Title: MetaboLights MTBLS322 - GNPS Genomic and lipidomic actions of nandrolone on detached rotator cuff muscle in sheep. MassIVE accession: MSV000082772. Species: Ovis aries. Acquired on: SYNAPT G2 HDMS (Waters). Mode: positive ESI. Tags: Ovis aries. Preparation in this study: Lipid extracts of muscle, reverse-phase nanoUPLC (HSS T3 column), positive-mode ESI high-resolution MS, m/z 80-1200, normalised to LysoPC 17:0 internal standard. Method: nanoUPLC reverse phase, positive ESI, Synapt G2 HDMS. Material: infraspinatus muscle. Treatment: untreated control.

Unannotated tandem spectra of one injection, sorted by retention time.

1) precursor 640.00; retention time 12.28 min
81.0705 71
85.1019 27
86.0971 147
91.0549 999
92.0582 82
93.0704 31
95.0861 53
109.1019 26
117.0702 72
118.1230 45
119.0859 586
120.0891 50
149.0234 141
184.0735 348

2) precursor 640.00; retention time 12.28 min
81.0707 77
83.0863 30
85.1021 28
86.0972 123
91.0549 999
92.0582 66
93.0704 31
95.0861 59
117.0704 65
118.1231 50
119.0860 586
120.0893 61
149.0236 342
184.0737 274

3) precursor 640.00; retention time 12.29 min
81.0707 67
86.0973 119
91.0550 999
92.0583 71
95.0862 62
109.1019 27
117.0704 62
118.1233 56
119.0861 591
120.0894 60
121.0290 32
149.0237 642
150.0272 59
184.0738 297

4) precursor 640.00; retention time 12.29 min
81.0706 64
86.0972 123
91.0549 999
92.0583 75
95.0862 59
117.0704 66
118.1232 47
119.0860 564
120.0893 52
121.0289 34
149.0236 796
150.0269 70
167.0341 38
184.0736 267

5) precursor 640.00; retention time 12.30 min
81.0707 54
86.0972 111
91.0549 999
92.0582 82
95.0861 51
117.0704 71
118.1231 45
119.0860 598
120.0892 58
121.0288 48
149.0235 868
150.0269 74
167.0343 42
184.0736 305

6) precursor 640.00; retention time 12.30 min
81.0708 69
86.0974 127
91.0552 999
92.0584 69
95.0863 58
101.0606 47
111.0446 36
117.0706 65
118.1234 48
119.0862 586
120.0895 47
149.0239 807
150.0273 65
184.0741 405

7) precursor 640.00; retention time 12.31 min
81.0707 71
86.0973 92
91.0550 999
92.0582 61
95.0861 59
101.0604 69
111.0447 52
117.0703 60
118.1234 45
119.0861 523
120.0891 56
149.0236 531
150.0270 43
184.0738 337

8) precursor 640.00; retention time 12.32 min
81.0707 85
83.0863 38
86.0972 88
91.0550 999
92.0583 66
95.0861 65
101.0603 88
111.0446 58
117.0704 61
118.1231 46
119.0860 571
120.0893 54
149.0236 450
184.0737 441

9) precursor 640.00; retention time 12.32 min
81.0707 93
83.0865 44
85.1021 42
86.0972 72
91.0550 999
92.0583 75
95.0862 77
101.0603 80
111.0447 67
117.0704 54
119.0861 540
120.0893 43
149.0237 290
184.0737 460

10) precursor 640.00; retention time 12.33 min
81.0707 137
83.0863 62
85.1021 61
86.0972 98
91.0549 999
92.0583 85
95.0861 112
101.0604 79
117.0704 70
119.0860 594
149.0236 292
184.0737 452
601.5173 68
625.5199 93

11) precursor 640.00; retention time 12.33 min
81.0707 136
83.0862 57
86.0972 121
91.0549 999
92.0583 73
95.0861 123
109.1017 64
117.0703 69
119.0860 576
149.0236 244
184.0737 414
577.5192 59
601.5203 61
625.5198 107

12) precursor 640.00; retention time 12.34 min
81.0707 153
83.0863 74
85.1020 73
86.0972 142
91.0549 999
92.0583 77
95.0861 144
109.1018 71
117.0703 77
119.0860 641
149.0236 250
184.0737 544
577.5197 91
625.5193 108

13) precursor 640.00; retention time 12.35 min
81.0706 191
83.0863 101
85.1019 79
86.0972 141
91.0548 999
93.0704 74
95.0860 165
109.1016 70
117.0703 78
119.0858 676
120.0891 70
149.0235 216
184.0735 546
577.5187 73

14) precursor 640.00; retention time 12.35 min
81.0706 217
83.0862 113
86.0972 142
91.0549 999
92.0582 75
93.0705 81
95.0861 218
97.1017 81
109.1018 86
117.0703 71
119.0860 684
149.0235 236
184.0736 604
577.5186 75

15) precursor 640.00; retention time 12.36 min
81.0706 311
83.0862 187
85.1019 96
86.0972 151
91.0550 999
92.0581 69
93.0705 109
95.0861 287
97.1017 126
109.1017 108
119.0859 693
149.0235 244
184.0735 775
577.5191 71

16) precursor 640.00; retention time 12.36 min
81.0706 317
83.0863 180
85.1019 98
86.0972 131
91.0549 999
93.0705 107
95.0861 255
97.1017 132
109.1018 117
117.0704 85
119.0859 644
149.0236 162
184.0736 763
603.5360 75

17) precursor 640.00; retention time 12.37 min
81.0706 291
83.0862 200
85.1019 105
86.0972 117
91.0549 999
93.0705 115
95.0861 259
97.1017 114
109.1017 93
117.0703 100
119.0859 580
149.0235 199
184.0735 755
627.5363 99

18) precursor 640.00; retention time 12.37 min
81.0707 225
83.0863 129
86.0972 93
91.0550 999
92.0583 92
93.0706 122
95.0862 196
97.1018 92
109.1018 92
117.0704 88
119.0861 628
149.0238 170
184.0737 741
627.5363 148

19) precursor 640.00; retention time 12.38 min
81.0706 235
83.0863 109
86.0973 96
91.0550 999
93.0705 103
95.0861 188
109.1017 89
117.0704 94
119.0860 599
149.0237 187
184.0737 830
341.3058 97
627.5356 182
628.5386 82

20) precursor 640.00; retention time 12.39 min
81.0705 218
83.0862 83
86.0971 99
91.0548 999
93.0704 115
95.0860 165
109.1017 83
117.0702 79
119.0858 539
149.0234 144
184.0734 809
341.3048 98
603.5349 78
627.5346 154

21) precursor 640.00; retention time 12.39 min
81.0706 190
83.0863 93
86.0971 105
91.0549 999
92.0582 83
93.0705 116
95.0861 174
117.0704 77
119.0860 554
149.0235 139
184.0736 818
341.3049 72
603.5348 84
627.5344 123

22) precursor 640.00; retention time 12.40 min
81.0706 172
83.0864 72
86.0973 102
91.0549 999
92.0582 80
93.0705 94
95.0861 160
117.0702 80
119.0859 552
149.0236 114
184.0736 797
341.3056 77
603.5353 71
627.5359 99

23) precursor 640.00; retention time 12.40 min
81.0706 184
83.0863 80
85.1020 73
86.0972 108
91.0549 999
92.0583 78
93.0705 79
95.0861 137
109.1017 66
119.0860 593
149.0236 126
184.0736 955
341.3056 71
627.5344 97

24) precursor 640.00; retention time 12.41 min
81.0706 186
83.0862 79
85.1019 77
86.0971 94
91.0549 999
92.0582 75
95.0861 152
109.1015 53
117.0704 73
119.0859 629
120.0891 54
149.0235 119
184.0735 901
605.5554 53

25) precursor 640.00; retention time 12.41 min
81.0707 130
83.0863 63
85.1019 70
86.0972 97
91.0549 770
95.0861 128
119.0860 489
120.0893 62
149.0236 120
184.0737 999
185.0772 65
605.5508 178
606.5533 71
629.5505 56

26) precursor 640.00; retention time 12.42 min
81.0706 141
83.0863 57
85.1019 86
86.0972 120
91.0549 716
95.0861 128
97.1017 56
117.0702 55
119.0859 426
149.0236 124
184.0736 999
605.5500 220
606.5565 100
629.5482 62

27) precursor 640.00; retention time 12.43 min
81.0707 105
83.0863 57
85.1019 69
86.0972 97
91.0549 600
93.0704 49
95.0861 101
119.0860 383
149.0235 132
184.0737 999
185.0775 52
605.5511 216
606.5542 99
629.5511 75

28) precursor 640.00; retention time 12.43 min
81.0707 98
83.0863 59
85.1020 73
86.0972 106
91.0549 605
93.0706 53
95.0862 97
119.0860 351
149.0237 132
184.0737 999
185.0771 50
605.5511 216
606.5549 85
629.5513 96

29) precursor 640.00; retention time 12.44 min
81.0705 114
83.0863 54
85.1019 98
86.0972 106
91.0549 713
95.0861 86
109.1016 57
119.0859 377
149.0235 184
184.0735 999
185.0769 53
605.5510 155
606.5533 76
629.5505 89

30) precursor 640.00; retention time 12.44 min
81.0706 80
85.1020 71
86.0972 85
91.0549 470
95.0861 82
109.1017 41
119.0860 321
149.0236 143
184.0736 999
185.0771 55
341.3053 46
605.5509 135
606.5540 55
629.5508 93
